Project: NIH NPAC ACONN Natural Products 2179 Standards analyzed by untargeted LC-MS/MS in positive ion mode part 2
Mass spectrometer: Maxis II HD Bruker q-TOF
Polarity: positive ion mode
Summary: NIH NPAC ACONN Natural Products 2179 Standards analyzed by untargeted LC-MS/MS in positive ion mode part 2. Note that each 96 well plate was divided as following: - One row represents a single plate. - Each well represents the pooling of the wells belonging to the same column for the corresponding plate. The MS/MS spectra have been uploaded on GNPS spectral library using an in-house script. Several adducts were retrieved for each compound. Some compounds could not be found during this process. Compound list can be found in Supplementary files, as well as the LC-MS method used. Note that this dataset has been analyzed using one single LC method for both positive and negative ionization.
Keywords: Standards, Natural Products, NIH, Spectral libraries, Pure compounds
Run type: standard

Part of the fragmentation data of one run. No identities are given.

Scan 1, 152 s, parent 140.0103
78.994 19
92.986 12
97.008 100
99.004 63
107.950 11
117.014 29
125.974 14
126.982 13
127.952 12
129.968 11

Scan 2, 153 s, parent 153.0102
74.930 33
78.996 37
97.007 100
104.994 34
106.976 24
108.989 31
110.018 24
139.003 23
140.976 32
141.016 66

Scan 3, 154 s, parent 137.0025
77.987 28
78.991 9
86.003 14
86.992 63
87.994 11
95.009 100
95.999 85
97.005 13
104.014 52
116.006 17

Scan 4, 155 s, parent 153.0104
78.995 50
79.021 16
90.977 19
97.008 100
101.015 23
109.011 26
110.019 28
118.017 35
123.009 62
140.981 51

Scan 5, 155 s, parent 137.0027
77.001 11
77.989 21
86.002 32
86.993 91
88.000 8
94.991 13
95.010 100
95.999 84
97.004 9
104.015 46

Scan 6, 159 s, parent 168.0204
91.990 28
92.992 28
96.025 20
100.002 60
101.002 32
101.999 65
108.017 100
109.006 49
111.004 64
138.020 40

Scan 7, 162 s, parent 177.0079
76.995 12
86.003 15
86.993 14
95.009 100
96.007 28
104.015 54
116.007 22
117.004 12
125.011 10
126.009 12

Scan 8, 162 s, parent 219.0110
97.008 27
105.071 12
140.995 36
143.984 74
145.099 11
158.954 17
159.008 100
162.001 13
201.005 16
219.010 11

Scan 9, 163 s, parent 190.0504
78.046 18
79.052 22
95.009 100
97.012 19
107.085 19
116.995 19
134.981 42
139.031 19
152.991 34
157.013 21

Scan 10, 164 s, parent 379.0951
129.021 12
151.031 15
195.070 12
207.049 12
215.098 25
241.073 19
259.087 100
277.093 12
301.073 36
319.090 35

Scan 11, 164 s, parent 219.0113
93.069 9
131.096 6
140.996 12
143.985 42
158.956 7
159.008 100
161.133 6
168.947 6
200.996 7
219.010 7

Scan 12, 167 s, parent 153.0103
78.993 22
89.903 16
97.007 100
104.996 27
108.990 20
109.013 47
110.019 36
123.006 61
141.988 22
143.971 16

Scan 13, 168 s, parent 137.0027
76.996 7
77.986 33
86.003 19
86.992 52
95.009 100
95.999 67
97.002 8
104.014 62
120.961 6
125.012 11

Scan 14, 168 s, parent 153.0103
78.995 24
95.971 11
97.007 100
100.996 15
110.020 28
114.006 14
118.987 11
124.985 19
140.980 26
141.018 17

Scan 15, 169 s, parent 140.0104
88.993 27
97.007 100
99.003 58
101.995 29
106.990 12
107.963 11
109.971 9
118.012 17
124.967 36
125.002 17

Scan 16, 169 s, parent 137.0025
76.992 5
77.987 24
86.002 38
86.992 76
87.997 13
95.009 100
95.998 93
104.015 34
116.006 18
125.011 5

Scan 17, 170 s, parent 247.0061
143.013 49
143.984 74
153.895 42
159.007 100
168.919 60
168.991 32
171.905 82
186.928 90
187.001 68
189.915 28

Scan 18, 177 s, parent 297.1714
85.027 26
91.057 23
95.053 11
105.066 17
119.085 15
144.097 12
176.981 31
194.993 24
218.976 11
236.985 100

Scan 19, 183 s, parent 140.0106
78.982 12
79.015 10
92.990 16
97.009 51
99.004 100
101.995 9
119.002 13
124.965 19
124.997 12
125.970 10

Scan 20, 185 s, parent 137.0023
77.987 19
86.004 29
86.992 66
95.008 100
95.998 82
97.001 12
104.014 57
108.013 7
116.009 8
125.011 9

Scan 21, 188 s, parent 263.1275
95.049 11
105.068 13
115.050 14
145.070 19
161.096 14
173.058 21
175.077 11
206.098 12
221.122 22
263.124 100

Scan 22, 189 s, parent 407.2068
111.045 5
163.013 5
193.083 8
207.099 23
263.127 35
264.127 7
289.142 100
303.159 6
347.182 17
407.201 52

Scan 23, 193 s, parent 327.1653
79.020 100
117.073 7
131.085 11
143.086 5
157.104 11
185.133 6
188.924 13
203.108 5
203.145 6
231.139 13

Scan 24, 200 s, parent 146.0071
86.001 88
86.994 47
88.914 35
95.009 100
104.017 92
116.006 22
116.911 21
125.014 31
134.918 36
136.915 28

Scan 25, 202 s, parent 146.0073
79.014 25
86.000 44
86.989 21
88.912 47
90.945 22
95.998 100
97.004 23
104.014 60
116.911 22
136.920 22

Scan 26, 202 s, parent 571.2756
79.020 100
133.102 10
157.101 14
175.112 10
181.101 9
429.247 13
447.251 22
475.247 15
493.258 67
494.260 17

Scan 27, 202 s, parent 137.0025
77.988 25
86.004 38
86.990 74
87.996 13
95.010 88
95.999 100
99.008 10
103.998 10
104.015 49
116.004 19

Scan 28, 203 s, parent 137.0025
77.985 29
86.003 45
86.992 94
87.994 18
95.009 100
95.998 89
104.014 69
116.006 23
116.993 9
125.009 13

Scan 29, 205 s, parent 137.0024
76.996 12
77.987 20
86.002 20
86.993 88
95.010 90
95.999 100
97.002 15
104.015 69
116.006 11
118.993 7

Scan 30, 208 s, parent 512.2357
139.039 15
140.043 7
161.058 7
170.060 24
229.122 7
266.108 46
269.113 11
275.112 100
303.088 6
321.101 15

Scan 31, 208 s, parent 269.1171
79.021 20
91.050 9
99.962 9
123.992 8
154.962 9
169.971 11
171.001 8
191.034 10
200.041 20
269.116 100

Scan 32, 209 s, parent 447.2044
105.031 16
106.037 17
139.040 14
154.063 100
169.087 49
194.093 18
195.066 34
209.121 16
239.095 13
347.148 72

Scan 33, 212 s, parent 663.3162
343.152 100
344.156 15
361.162 38
362.168 6

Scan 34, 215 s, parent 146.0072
70.938 35
72.934 28
74.012 30
79.019 29
87.003 41
90.948 75
95.008 100
95.990 28
99.007 28
105.012 32

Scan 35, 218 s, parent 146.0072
72.936 24
77.986 38
86.003 56
86.992 50
90.945 41
95.011 100
95.994 39
99.006 25
116.008 82
116.908 32

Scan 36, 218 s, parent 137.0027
77.986 28
86.003 37
86.993 43
87.919 5
87.997 6
93.059 5
95.009 100
95.999 60
104.015 64
116.008 11

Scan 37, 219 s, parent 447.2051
105.072 13
152.047 12
154.058 11
159.084 11
167.070 11
169.087 17
188.085 10
195.066 100
233.123 11
279.125 64

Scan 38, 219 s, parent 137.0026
76.997 5
77.987 14
85.998 20
86.992 65
95.008 100
96.000 70
96.999 8
104.014 70
116.006 26
118.992 7

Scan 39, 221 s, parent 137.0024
76.996 6
77.987 27
86.001 22
86.993 57
87.999 10
95.010 100
95.978 9
95.999 52
104.015 52
116.008 22

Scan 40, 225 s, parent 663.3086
309.135 8
327.149 60
328.151 5
369.140 49
370.141 8
387.151 100
388.157 14
389.149 8
429.148 52
447.154 20

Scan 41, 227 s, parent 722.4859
93.070 6
107.085 4
111.079 9
123.117 6
133.102 9
151.113 80
152.116 6
335.222 100
336.222 16
370.260 13

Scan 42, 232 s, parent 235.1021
105.068 17
128.061 21
129.069 16
146.074 16
158.073 17
161.098 21
162.066 15
174.071 21
189.091 76
204.116 100

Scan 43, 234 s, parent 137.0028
77.987 59
78.995 17
86.000 21
86.993 100
87.999 22
95.010 95
95.957 13
95.999 95
99.005 27
116.007 29

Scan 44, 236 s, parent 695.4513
207.100 26
359.219 100
360.222 17

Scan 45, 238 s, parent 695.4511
207.099 21
208.102 4
359.220 100
360.221 15

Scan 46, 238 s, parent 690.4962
93.070 67
107.085 40
108.089 12
111.080 100
121.100 26
135.118 64
167.107 66
185.117 88
319.226 34
354.267 18

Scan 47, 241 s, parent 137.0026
77.987 23
86.992 25
87.999 21
95.010 100
95.984 17
95.999 86
100.994 16
103.949 18
103.979 15
104.013 32

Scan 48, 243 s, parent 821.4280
79.020 24
105.070 29
119.086 28
121.102 43
159.119 31
161.132 77
183.117 23
707.394 58
725.407 100
726.406 32

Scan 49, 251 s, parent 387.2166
93.069 3
207.100 28
341.209 100
342.215 15
387.214 3

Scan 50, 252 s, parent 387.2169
91.059 6
93.070 16
105.073 4
170.956 4
207.099 33
341.151 4
341.207 100
342.210 16
356.133 4
387.217 13

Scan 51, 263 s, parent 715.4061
207.100 24
263.127 71
305.174 63
307.153 17
321.166 26
347.182 46
349.161 100
365.196 20
561.305 34
715.406 76

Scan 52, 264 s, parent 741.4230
179.069 4
207.101 16
265.104 65
266.108 7
347.181 19
375.219 5
417.227 100
418.229 17
419.238 18
741.427 30

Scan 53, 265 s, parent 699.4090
181.047 24
247.132 43
275.126 39
289.177 100
333.167 85
349.197 22
373.197 28
393.188 26
545.309 35
699.411 87

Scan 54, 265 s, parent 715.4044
207.097 15
263.126 62
305.173 83
307.152 20
321.166 22
347.182 39
349.160 100
365.194 24
561.304 37
715.408 94

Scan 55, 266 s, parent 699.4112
181.047 19
247.131 37
275.126 16
289.178 100
331.188 35
333.167 61
359.182 16
393.189 24
545.310 31
699.411 73

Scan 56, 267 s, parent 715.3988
263.124 34
305.169 77
306.174 19
307.152 25
321.168 28
347.185 42
349.160 100
365.191 31
561.301 40
715.407 84

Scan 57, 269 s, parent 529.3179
134.073 10
135.043 11
177.088 47
191.104 11
207.100 25
220.107 10
275.124 100
289.145 10
373.199 15
529.315 13

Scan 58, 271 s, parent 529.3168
109.026 17
177.089 100
207.101 49
220.111 24
263.128 11
275.125 32
276.128 16
289.142 16
301.177 19
359.181 38

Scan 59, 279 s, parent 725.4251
135.042 23
177.087 27
207.100 24
293.130 18
359.182 15
375.216 17
445.253 14
541.307 19
599.350 19
725.426 100

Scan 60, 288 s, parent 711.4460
135.119 4
207.100 7
239.090 13
241.106 23
341.217 4
375.215 21
391.202 4
559.330 13
560.331 9
711.446 100

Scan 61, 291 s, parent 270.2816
118.976 10
119.088 6
124.089 5
159.122 6
165.076 7
175.144 5
191.095 6
198.110 11
215.180 6
270.281 100

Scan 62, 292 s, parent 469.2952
93.070 4
121.101 3
177.132 3
203.180 2
207.100 21
240.232 2
285.184 6
341.212 3
343.224 9
469.294 100

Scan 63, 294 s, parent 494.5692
83.084 1
85.099 1
133.106 1
203.144 1
242.286 1
259.166 3
270.323 1
275.162 1
379.262 2
494.567 100

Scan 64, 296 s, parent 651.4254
245.154 3
277.100 1
329.215 1
329.245 2
429.264 28
430.267 8
651.427 100

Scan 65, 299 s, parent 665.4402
197.135 2
263.182 2
311.287 2
332.085 2
429.268 25
430.266 6
431.260 3
641.242 2
663.411 2
665.444 100

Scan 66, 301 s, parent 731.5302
90.977 1
107.092 1
135.122 1
151.150 1
159.120 1
225.044 1
437.198 1
487.339 1
560.296 1
731.532 100

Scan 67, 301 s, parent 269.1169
74.052 88
116.973 70
128.925 69
134.979 89
175.972 46
226.065 100
226.252 57
240.149 51

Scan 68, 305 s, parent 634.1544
111.081 7
123.114 6
160.976 6
175.119 15
178.128 9
308.331 6
326.202 7
357.066 6
358.077 8
634.153 100

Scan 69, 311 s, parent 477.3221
134.106 4
165.949 8
170.053 5
214.024 4
309.201 4
365.192 15
393.290 7
394.308 4
418.455 4
477.322 100

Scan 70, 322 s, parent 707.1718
91.057 1
225.034 1
228.040 1
299.063 1
301.067 2
371.153 1
431.091 1
525.315 2
539.138 1
707.173 100

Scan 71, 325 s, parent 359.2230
91.054 3
95.086 4
153.960 6
162.921 5
207.100 78
209.842 3
280.870 5
288.897 6
298.871 6
359.222 100

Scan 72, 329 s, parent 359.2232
83.047 5
109.103 4
137.929 4
152.948 4
170.187 7
207.098 63
272.298 5
288.176 6
290.899 4
359.219 100

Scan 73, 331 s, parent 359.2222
122.941 5
153.958 4
156.948 4
190.967 4
207.101 48
208.103 6
230.904 5
298.878 6
353.831 4
359.220 100

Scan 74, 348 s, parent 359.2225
152.954 9
168.869 8
170.963 6
207.101 100
210.866 7
239.890 6
270.884 7
281.873 7
298.878 7
359.222 99

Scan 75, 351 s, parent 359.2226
91.051 4
170.960 8
207.100 51
252.875 5
254.882 5
271.887 5
273.088 4
288.896 4
299.847 6
359.219 100

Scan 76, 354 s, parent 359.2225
105.036 6
120.970 7
144.981 8
152.952 15
158.068 6
204.108 5
207.101 54
208.921 6
312.996 5
359.220 100

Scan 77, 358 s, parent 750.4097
693.352 11
694.355 5
695.354 4
709.383 100
710.388 39
711.384 31
712.383 3

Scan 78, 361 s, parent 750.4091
331.146 3
693.352 14
694.355 6
695.357 5
709.383 100
710.387 38
711.383 31
712.386 4

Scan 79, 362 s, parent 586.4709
88.038 31
100.039 47
102.057 21
142.051 35
160.061 44
178.069 15
190.072 25
302.197 54
414.319 20
586.467 100

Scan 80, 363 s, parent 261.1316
74.936 4
116.972 8
123.049 5
152.955 8
161.093 6
170.996 14
190.013 4
194.011 4
228.894 7
261.131 100

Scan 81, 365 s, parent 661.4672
129.851 1
236.163 1
291.241 1
325.090 2
419.208 1
437.213 6
438.221 1
549.342 13
550.349 3
661.468 100

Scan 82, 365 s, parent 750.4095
693.353 11
694.356 7
695.353 4
709.384 100
710.386 35
711.384 33
712.387 3

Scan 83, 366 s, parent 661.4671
337.036 1
437.195 2
437.224 2
438.210 1
495.995 1
549.241 1
549.343 12
550.354 3
551.351 3
661.468 100

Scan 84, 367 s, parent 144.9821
80.940 4
90.934 5
98.952 12
121.967 100
131.961 24

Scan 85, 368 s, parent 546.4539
90.977 5
93.070 5
105.072 6
119.086 7
159.117 11
282.315 59
283.311 7
370.341 4
502.468 9
546.450 100

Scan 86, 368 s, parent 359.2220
105.073 4
108.092 4
137.932 4
148.998 5
207.077 6
207.101 32
270.922 5
280.865 5
340.074 4
359.219 100

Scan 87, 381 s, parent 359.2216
105.070 7
105.915 6
106.047 5
162.998 5
207.100 48
236.837 7
250.880 5
282.869 6
298.880 13
359.217 100

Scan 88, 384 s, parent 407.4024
86.060 8
99.054 11
155.158 7
162.997 6
194.069 6
267.210 6
272.102 6
324.009 6
352.394 7
407.405 100

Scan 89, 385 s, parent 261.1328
116.970 11
121.065 4
123.048 5
128.063 6
154.961 4
156.963 8
170.997 17
205.123 6
228.895 8
261.132 100

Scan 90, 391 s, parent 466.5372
71.076 1
81.067 2
163.000 1
214.255 1
242.284 2
270.315 2
282.319 10
283.325 1
394.895 1
466.537 100

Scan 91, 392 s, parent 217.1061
80.947 12
110.910 4
116.973 6
175.009 10
217.105 100

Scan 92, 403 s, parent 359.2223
110.100 5
154.957 4
189.011 5
207.072 4
207.102 71
208.104 16
251.093 4
290.938 4
343.213 6
359.221 100

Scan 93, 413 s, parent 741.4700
327.078 18
383.140 44
439.203 78
495.268 95
496.273 30
551.330 44
607.396 77
608.396 21
663.459 100
664.460 28

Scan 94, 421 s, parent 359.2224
105.072 6
154.949 6
163.001 4
171.913 4
190.970 5
207.099 75
252.870 5
272.105 4
294.886 4
359.218 100

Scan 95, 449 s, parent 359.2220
90.974 9
122.928 6
188.132 7
191.027 6
203.039 8
207.100 69
240.980 9
289.940 10
291.156 7
359.219 100

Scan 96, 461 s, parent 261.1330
118.924 3
122.056 3
133.105 3
144.056 5
146.091 3
159.076 2
162.946 2
175.997 3
228.900 4
261.131 100

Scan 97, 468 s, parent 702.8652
90.976 39
158.965 43
226.952 100
227.957 3
294.938 9
362.926 33
430.913 20
498.902 5

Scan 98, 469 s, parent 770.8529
90.976 47
158.965 50
226.952 100
227.954 5
294.940 6
362.925 30
430.912 36
498.898 4

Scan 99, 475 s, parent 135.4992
72.937 41
76.998 24
77.988 20
86.026 11
86.992 44
90.948 66
95.009 100
95.996 28
108.011 15
108.965 14

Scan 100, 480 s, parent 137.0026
76.995 14
77.986 44
86.002 42
86.993 93
87.996 13
95.009 100
95.999 96
97.002 13
104.015 49
116.006 25
